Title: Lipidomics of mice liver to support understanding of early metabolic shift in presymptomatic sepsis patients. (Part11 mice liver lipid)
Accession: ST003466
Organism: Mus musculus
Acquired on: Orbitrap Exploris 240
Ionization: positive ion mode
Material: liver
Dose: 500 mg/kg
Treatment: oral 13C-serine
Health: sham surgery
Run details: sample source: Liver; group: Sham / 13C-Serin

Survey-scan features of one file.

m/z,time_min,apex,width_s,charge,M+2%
902.719,15.66,3.0e5,7,-,-
739.887,15.66,2.3e5,3,-,-
934.879,15.66,1.7e5,7,-,-
890.782,15.66,1.4e5,3,-,-
716.522,15.66,1.4e5,14,-,-
923.788,15.67,1.2e6,7,-,-
662.832,15.67,1.8e5,3,-,-
628.500,15.67,1.3e5,72,-,-
1022.816,15.68,4.0e5,4,1,-
916.796,15.68,1.7e5,5,1,60
880.721,15.68,1.3e5,3,-,-
973.726,15.69,1.3e6,4,1,-
989.699,15.69,1.2e6,4,1,55
1024.832,15.69,8.9e5,4,1,-
1050.849,15.69,5.0e5,5,1,-
1010.816,15.69,4.9e5,4,1,-
1036.831,15.69,3.2e5,4,1,36
861.693,15.69,1.4e5,5,-,-
999.742,15.70,8.8e5,4,1,-
1015.715,15.70,8.8e5,4,1,37
740.676,15.70,3.3e5,9,1,-
766.692,15.70,2.1e5,8,-,-
767.063,15.70,1.8e5,7,-,-
745.627,15.70,1.5e5,6,1,-
771.648,15.70,1.3e5,5,-,-
899.791,15.71,2.7e5,5,-,-
856.736,15.71,2.5e5,9,1,-
796.739,15.71,2.2e5,11,1,-
779.109,15.71,2.0e5,3,-,-
952.274,15.72,5.9e5,4,2,-
882.755,15.73,2.1e5,5,1,-
887.709,15.73,1.6e5,5,-,-
216.923,15.74,2.0e5,37,-,-
927.685,15.74,1.5e5,9,1,-
797.928,15.74,1.5e5,7,-,-
792.707,15.76,1.5e6,4,1,19
848.769,15.76,9.3e5,5,1,26
797.663,15.76,8.4e5,4,1,18
813.637,15.76,4.1e5,4,1,-
906.755,15.76,3.1e5,5,1,-
